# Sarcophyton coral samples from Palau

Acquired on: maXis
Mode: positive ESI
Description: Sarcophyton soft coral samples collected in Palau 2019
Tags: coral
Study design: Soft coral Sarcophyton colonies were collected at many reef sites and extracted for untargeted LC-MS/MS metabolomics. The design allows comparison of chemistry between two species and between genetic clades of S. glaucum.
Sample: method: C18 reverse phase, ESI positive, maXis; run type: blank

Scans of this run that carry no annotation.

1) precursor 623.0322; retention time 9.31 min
strong (>30%): 623.0316 540.0038
medium (5-30%): 558.0148 477.9852 475.9904 393.9630 455.9830 415.9656 413.9726 331.9447 541.0045 351.9515 457.9794
weak (<5%): 289.9300 478.9849 329.9507 247.9174 373.9541 395.9612

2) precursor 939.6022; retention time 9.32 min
strong (>30%): 939.6039
medium (5-30%): 681.5824 207.9841 324.9898 768.5840 341.2979 682.5917 818.6060 184.0538
weak (<5%): 520.5055 661.2247 683.5879 738.5432 321.3024 518.4849 937.6107 937.7209 342.2898 283.0045 305.9774 936.7998 120.9425 936.7434 708.5048 766.5854 879.5953 919.6022 500.4792

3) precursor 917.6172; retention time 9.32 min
strong (>30%): 305.9711 625.2218
medium (5-30%): 616.3024 643.2287 104.0801 306.9729 510.3910 415.1657 471.2307 885.5548 626.2221 639.2781 184.0551 579.2571 527.2952 207.9796 903.5280 632.3094 617.3017 627.2311 757.5164 307.9722 637.3021 608.2675 915.6120
weak (<5%): 640.2759 886.5591 580.2531

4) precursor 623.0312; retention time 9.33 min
strong (>30%): 623.0314 540.0039 477.9849 558.0159
medium (5-30%): 393.9642 455.9824 475.9904 413.9694 415.9687 331.9440 541.0078 351.9520 289.9318 291.9279 353.9483 457.9779 559.0173 269.9237
weak (<5%): 333.9418 290.9150 352.9337 311.9370 373.9590

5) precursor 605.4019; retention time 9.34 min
strong (>30%): 605.4023 225.0603
medium (5-30%): 545.3803 433.2514 602.4379 493.2722 207.0489 546.3839 179.0504 603.4384 226.0636
weak (<5%): 161.0393 321.1233 494.2777 434.2603 189.0339 490.3134 299.1393 197.0631 208.0484 184.8714 227.0742 281.1258

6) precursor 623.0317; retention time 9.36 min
strong (>30%): 623.0330 540.0035 477.9866 558.0154
medium (5-30%): 455.9828 475.9886 393.9641 413.9697 541.0087 415.9669 331.9446 351.9517 289.9317 353.9470 457.9797
weak (<5%): 269.9221 333.9422 329.9492

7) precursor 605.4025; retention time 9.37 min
strong (>30%): 605.4007 602.4385 225.0597
medium (5-30%): 545.3788 603.4393 207.0488 493.2728 433.2530 546.3805 490.3043 226.0637
weak (<5%): 494.2749 161.0415 133.0427 378.1795 281.1260 321.1226 179.0528 434.2546 352.3824 602.5644 227.0624 491.3267 299.1398 603.5684 208.0526 189.0352 197.0639

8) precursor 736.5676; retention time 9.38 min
strong (>30%): 184.0542 361.2653 182.0393 362.2690
medium (5-30%): 376.2880 679.4731 613.5525 432.3174 307.2885 680.4760 269.2153 146.9609 203.1619 85.0723 149.1109 434.3293 293.2742 126.0073 734.5258 734.5700 135.0943 105.0428 171.0957 697.5201 123.0916 614.5598 143.0639 733.4828

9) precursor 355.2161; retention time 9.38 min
strong (>30%): 355.2172
medium (5-30%): 353.1557 184.8659 339.1833 123.0182 197.1132

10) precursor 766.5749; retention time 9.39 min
strong (>30%): 184.0544 707.4999 766.5750 321.3046
medium (5-30%): 708.5024 146.9599 361.2669 561.5210 583.5045 322.3080 709.5117 625.5204 705.4939 562.5291 584.5079 86.0686
weak (<5%): 203.1624 627.5361 362.2679 163.9888 764.5577 706.4814 626.5233 710.5217

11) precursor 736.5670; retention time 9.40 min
strong (>30%): 361.2643 184.0543 182.0386
medium (5-30%): 376.2886 362.2692 679.4714 613.5543 203.1614 533.4919 307.2852 432.3218 147.0955 146.9595 680.4710 185.0582 145.0795 614.5613 121.0757 555.4721 95.0586 733.4885 611.5458 269.2149 434.3344 734.5088 734.5903 119.0628 377.2963

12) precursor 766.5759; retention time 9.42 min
strong (>30%): 184.0551 707.4997 766.5741 321.3055
medium (5-30%): 708.5031 146.9602 561.5233 361.2654 583.5082 709.5128 625.5161 322.3065 185.0576 86.0679 406.3012 584.5123 563.5331 705.4811 362.2670 626.5266

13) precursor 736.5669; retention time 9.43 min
strong (>30%): 361.2656 184.0550 182.0387
medium (5-30%): 362.2685 376.2897 679.4692 203.1628 613.5522 733.4910 307.2884 680.4694 119.0619 95.0580 377.2955 432.3208 185.0574 287.2238 269.2096 736.5566 146.9609 131.0590 533.4919 734.4893 107.0592 734.5735 105.0444 555.4781
weak (<5%): 129.0303

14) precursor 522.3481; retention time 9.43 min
strong (>30%): 519.3630 520.3647 407.2342
medium (5-30%): 268.2861 184.8659 296.3198 408.2419 184.0549 365.1577 465.2719 295.1077 264.2531 95.0578 145.0793
weak (<5%): 193.0659 503.4971 520.5070 520.2753 271.0966 123.0952 190.8804 280.2519 465.2376 181.0652 265.0937 267.1193

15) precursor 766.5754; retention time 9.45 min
strong (>30%): 184.0547 707.5002 766.5775 321.3051 708.5054
medium (5-30%): 146.9595 561.5220 583.5063 361.2639 709.5145 322.3091 584.5099 86.0680 625.5155 626.5209 705.4843 562.5262 185.0583 764.5599
weak (<5%): 163.9864 764.6585 203.1598

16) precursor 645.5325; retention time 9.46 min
strong (>30%): 520.5075 502.4958 500.4798 518.4896 264.2554 262.2395 280.2506 521.5107 501.4871 503.4986 519.4948
medium (5-30%): 265.2588 522.5146 281.2539 263.2429 97.0740 256.2471 95.0571 504.5037
weak (<5%): 135.0931 111.0919 119.0607

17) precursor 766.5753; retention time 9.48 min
strong (>30%): 184.0545 707.5005 766.5731 708.5040
medium (5-30%): 321.3037 146.9594 561.5218 709.5087 361.2647 625.5170 583.5031 584.5089 322.3070 710.5206 163.9875 705.4819 185.0571 562.5250 764.5456
weak (<5%): 626.5273

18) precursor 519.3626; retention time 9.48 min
strong (>30%): 519.3638 517.3841
medium (5-30%): 407.2371 237.1319
weak (<5%): 502.4856 408.2336

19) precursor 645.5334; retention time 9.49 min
strong (>30%): 520.5059 502.4941 518.4898 264.2557 500.4786 262.2394 503.4994 280.2510 521.5102 519.4943
medium (5-30%): 501.4825 265.2560 522.5164 263.2426 504.5052 281.2554 109.0734 121.0753 135.0949
weak (<5%): 126.0102 256.2479

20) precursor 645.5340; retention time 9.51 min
strong (>30%): 502.4951 520.5061 264.2550 518.4914 500.4808 262.2393 521.5090 503.5011 280.2513
medium (5-30%): 501.4823 519.4956 265.2570 522.5178 281.2539 504.5024 263.2432 121.0763 135.0953 95.0590 334.3025
weak (<5%): 256.2486 627.5259

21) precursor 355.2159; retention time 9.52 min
strong (>30%): 355.2166
medium (5-30%): 230.1228 216.9043 109.0752

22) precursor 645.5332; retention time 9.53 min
strong (>30%): 502.4956 520.5056 500.4792 264.2558 518.4902 262.2404 521.5078 280.2520 503.4986
medium (5-30%): 501.4794 265.2584 519.4932 281.2543 522.5174 256.2514 263.2415 121.0764 126.0081
weak (<5%): 81.0383 95.0581 535.3308

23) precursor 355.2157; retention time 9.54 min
strong (>30%): 355.2163
medium (5-30%): 109.0754 184.8720 119.0599

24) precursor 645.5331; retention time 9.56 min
strong (>30%): 502.4953 520.5051 264.2556 500.4770 280.2510 518.4914 521.5076 503.4987 262.2400
medium (5-30%): 519.4977 501.4816 265.2593 522.5156 263.2430 281.2531 504.5012 256.2462 121.0758

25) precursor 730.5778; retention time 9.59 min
strong (>30%): 321.3042 184.0547 325.2646 728.6020 383.3602
medium (5-30%): 322.3096 406.3029 727.5947 337.2654 326.2672 384.3654 251.2230 104.0811 339.2776 589.5536 123.0924 135.0943 381.3484 109.0755
weak (<5%): 95.0582 147.0949 349.1860 215.1635 81.0396 121.0761 591.5676 149.1111 175.1294

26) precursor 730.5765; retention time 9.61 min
strong (>30%): 321.3052 325.2631 728.6052 184.0541 322.3099 383.3602
medium (5-30%): 104.0805 326.2668 727.5915 406.2998 384.3655 161.1101 251.2238 339.2811 337.2631 349.1921 175.1275 147.0948 83.0561 149.1093 308.3206 233.2120 135.0928 323.3152 448.2759 109.0730 132.0796 121.0772

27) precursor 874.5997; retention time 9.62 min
strong (>30%): 207.9813 874.6003
medium (5-30%): 667.6026 668.6065 686.6157 685.6150 689.5920 120.9410 818.6097 787.5646 872.6580 788.5759 184.0550 814.5818 871.6784 690.5953 687.6238
weak (<5%): 813.5734 85.0734 97.0741 759.5328 872.7480

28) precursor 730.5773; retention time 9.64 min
strong (>30%): 321.3059 184.0544 728.6076 325.2637
medium (5-30%): 383.3609 322.3072 727.5923 104.0805 326.2664 406.3031 147.0949 339.2792 349.1881 251.2251 135.0947 384.3572 589.5529 233.2106 323.3127 243.1974 353.2973 149.1113
weak (<5%): 137.1097 154.9898 392.2845 107.0604 123.0905 163.1263

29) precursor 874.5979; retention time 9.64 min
strong (>30%): 207.9813 874.5952 667.6061
medium (5-30%): 685.6126 686.6158 668.6015 689.5882 759.5310 787.5764 818.6029 120.9419 85.0718 872.6586 687.6257 872.5964 788.5681 760.5436
weak (<5%): 690.6024 415.3091 184.0562 446.3263 359.2864 71.0540 208.9840

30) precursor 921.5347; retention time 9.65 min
strong (>30%): 625.2209 627.2203 305.9693 626.2208 643.2344
medium (5-30%): 918.5438 921.5369 644.2352 645.2348 628.2189 919.5483 903.5283 306.9726 593.1965 642.2266 904.5355 646.2345
weak (<5%): 184.0532 104.0788 583.2081 565.1952

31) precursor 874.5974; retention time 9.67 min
strong (>30%): 207.9814 874.5968
medium (5-30%): 667.6030 668.6083 686.6208 689.5803 787.5649 685.6170 872.6801 788.5649 184.0534 759.5413 818.6197 690.5936 669.6172
weak (<5%): 429.2679 120.9414 872.6277 819.6060 208.9847 814.5754 146.9596

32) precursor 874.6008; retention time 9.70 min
strong (>30%): 207.9814 874.5959
medium (5-30%): 667.6008 787.5617 668.6045 686.6171 685.6163 689.5858 818.6061 788.5599 872.6537 208.9846 85.0715 429.2698 120.9411 760.5265
weak (<5%): 819.6007 759.5369 184.0536 665.5836 146.9612 872.5770 871.6951 113.1060

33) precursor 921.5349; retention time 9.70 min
strong (>30%): 625.2221 626.2252 627.2194 643.2316
medium (5-30%): 305.9690 918.5473 645.2305 919.5518 921.5393 903.5201 644.2347 642.2221 628.2202 904.5284 905.5129 593.1941
weak (<5%): 306.9686 585.2147 646.2382 611.2499

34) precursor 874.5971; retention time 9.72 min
strong (>30%): 207.9810 874.5967
medium (5-30%): 667.6027 787.5684 668.6063 686.6146 689.5922 759.5413 818.6085 685.6152 687.6206 872.6716 184.0552 872.5745 208.9845 871.6349 788.5775
weak (<5%): 120.9426

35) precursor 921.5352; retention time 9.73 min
strong (>30%): 625.2206 626.2242 643.2335 627.2218
medium (5-30%): 305.9690 644.2355 921.5371 628.2231 919.5405 645.2280 918.5496 642.2256 903.5209 904.5222 565.2051 207.9823 593.1982 905.5260
weak (<5%): 184.0562 583.2122

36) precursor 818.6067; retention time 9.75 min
strong (>30%): 759.5336 818.6082 760.5354 184.0544 635.5382 146.9599
medium (5-30%): 613.5541 761.5383 636.5405 815.6296 86.0670 816.6231 637.5545 816.5870 614.5594
weak (<5%): 757.5181 756.5056 814.6337

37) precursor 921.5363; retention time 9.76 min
strong (>30%): 625.2211 626.2248 627.2213 643.2293
medium (5-30%): 305.9687 645.2280 644.2346 918.5352 921.5376 628.2207 593.1957 904.5269 919.5442 903.5292 642.2202 306.9714 646.2361
weak (<5%): 905.5266 207.9817

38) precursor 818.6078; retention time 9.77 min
strong (>30%): 759.5328 818.6060 760.5378 184.0545 635.5381 146.9600
medium (5-30%): 636.5388 613.5563 761.5417 815.6313 86.0681 816.6274 816.5891 614.5608 757.5154
weak (<5%): 128.1189

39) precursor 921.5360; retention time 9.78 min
strong (>30%): 625.2211 626.2244 643.2329 627.2186
medium (5-30%): 305.9694 644.2321 645.2297 628.2233 921.5381 903.5244 918.5441 919.5414 642.2262 905.5275 583.2119 593.1896
weak (<5%): 646.2336 207.9823

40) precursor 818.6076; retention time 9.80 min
strong (>30%): 759.5338 818.6067 760.5367 184.0547 146.9593 635.5383
medium (5-30%): 636.5378 613.5529 761.5397 815.6322 86.0676 816.5576 816.6229 614.5574 814.6273 757.5098
weak (<5%): 637.5469

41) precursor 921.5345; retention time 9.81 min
strong (>30%): 625.2218 626.2251 643.2322 627.2204
medium (5-30%): 644.2339 305.9702 921.5286 645.2361 903.5245 628.2256 919.5513 918.5726 918.5387 642.2234 904.5360
weak (<5%): 583.2047 593.1932 646.2332

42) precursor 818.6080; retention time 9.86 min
strong (>30%): 759.5315 818.6071 760.5350 184.0543 635.5357 146.9594
medium (5-30%): 613.5540 636.5424 816.5601 815.6225 761.5449 816.6335 86.0673 814.6244 614.5574 758.5167 361.2697
weak (<5%): 224.1869 383.3615

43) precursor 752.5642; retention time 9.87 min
strong (>30%): 184.0546 361.2649 321.3055 749.5197 752.5584 163.9879 710.5264 362.2693 625.5208
medium (5-30%): 709.5121 322.3083 203.1614 611.5334 750.5396 392.2791 749.5704 383.3640 393.2927 750.6299 750.5944 161.1117 613.5546 363.2717 497.3020 104.0798 626.5203 384.3680 307.2852

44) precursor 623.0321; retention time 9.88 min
strong (>30%): 623.0324 540.0043
medium (5-30%): 477.9861 558.0128 393.9630 455.9817 475.9901 413.9727 415.9677 331.9423 541.0067 351.9501 457.9792 289.9324
weak (<5%): 329.9496 352.9356 290.9155 333.9427 309.9397

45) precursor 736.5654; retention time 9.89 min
strong (>30%): 733.4902 361.2654 734.4920
medium (5-30%): 182.0386 184.0547 376.2903 279.0734 673.4640 362.2709 307.2903 203.1623 674.4696 432.3115 679.4696 613.5532 93.0425 734.5646 297.0900 561.3415
weak (<5%): 695.5051 189.1462 611.5336

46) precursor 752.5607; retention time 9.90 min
strong (>30%): 321.3041 184.0558 749.5244 361.2639 752.5573 750.5308 709.5125
medium (5-30%): 383.3607 322.3109 750.6378 163.9876 497.3033 689.5087 625.5252 613.5531 105.0428 611.5433 307.2887 120.9417 710.5226 161.1142 149.1091 339.2811 294.3064 69.0392 690.5089 362.2668 612.5493

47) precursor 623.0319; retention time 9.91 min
strong (>30%): 623.0309 540.0032 477.9856
medium (5-30%): 558.0142 475.9900 393.9648 455.9827 415.9671 331.9450 413.9716 541.0041 351.9503 289.9310 457.9759 291.9285
weak (<5%): 329.9478 290.9175

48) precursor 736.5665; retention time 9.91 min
strong (>30%): 733.4869 734.4954 361.2651
medium (5-30%): 184.0546 376.2931 279.0750 182.0388 362.2700 673.4636 432.3229 561.3461 674.4738 679.4681 203.1621 147.0954 233.0633
weak (<5%): 621.3522 613.5590 133.0782 269.2164 297.0841

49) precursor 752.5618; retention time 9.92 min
strong (>30%): 749.5198 750.5247 184.0557 321.3062 361.2674 709.5200 752.5571
medium (5-30%): 625.5204 362.2668 163.9869 383.3610 392.2870 750.6424 97.0736 611.5242 107.0606 203.1621 349.1917 613.5491 493.2671 497.3108 750.6056 279.0703 322.3080 196.0543 710.5253 133.0794 307.2862

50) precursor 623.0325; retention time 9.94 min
strong (>30%): 623.0321 540.0035 477.9844
medium (5-30%): 558.0145 475.9900 393.9638 455.9844 413.9721 415.9644 541.0086 331.9420 457.9796
weak (<5%): 353.9481 351.9495 289.9314

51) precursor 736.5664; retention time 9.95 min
strong (>30%): 733.4904 361.2659 734.4918 279.0740
medium (5-30%): 376.2904 182.0383 297.0847 184.0551 362.2683 673.4675 432.3226 239.0750 307.2883 674.4752 679.4658 203.1635 384.3617 147.0933 331.1754 105.0436 733.6164 121.0770 433.3239 613.5592 734.6109 161.1148 251.0787 149.1122
